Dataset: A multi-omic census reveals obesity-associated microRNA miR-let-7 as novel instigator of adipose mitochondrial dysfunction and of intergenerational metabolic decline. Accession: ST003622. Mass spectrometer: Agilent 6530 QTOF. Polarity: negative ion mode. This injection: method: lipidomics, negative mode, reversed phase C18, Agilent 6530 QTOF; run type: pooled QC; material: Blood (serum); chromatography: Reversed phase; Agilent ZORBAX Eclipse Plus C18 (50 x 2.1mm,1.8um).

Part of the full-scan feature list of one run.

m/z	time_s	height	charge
253.141	290	1.3e3	-
633.033	290	1.2e3	-
115.035	290	1.2e3	-
146.983	290	1.2e3	-
321.012	290	1.1e3	-
150.999	290	3.3e3	-
441.252	290	2.4e3	-
297.150	290	1.9e3	-
376.176	290	1.8e3	-
884.564	290	1.8e3	-
197.962	290	1.8e3	-
212.097	290	1.6e3	-
891.574	290	1.6e3	-
545.411	290	1.6e3	-
713.504	290	1.4e3	-
157.083	290	1.2e3	-
770.545	290	1.2e3	-
1440.858	290	1.2e3	-
795.538	291	1.8e3	-
558.456	291	1.7e3	-
795.529	291	1.6e3	-
821.546	291	1.5e3	-
240.977	291	1.3e3	-
797.538	292	2.7e3	1
448.999	292	1.2e3	-
850.562	292	1.7e3	1
466.311	292	1.6e3	-
1002.569	292	1.5e3	1
267.232	292	1.4e3	-
373.205	292	1.4e3	-
672.520	292	1.3e3	-
794.530	292	1.2e3	-
467.305	292	1.2e3	-
475.210	293	2.0e3	-
203.030	293	1.6e3	-
409.307	293	1.5e3	-
761.531	294	2.3e3	-
1036.570	294	1.2e3	-
915.607	294	1.1e3	-
954.566	294	2.6e3	1
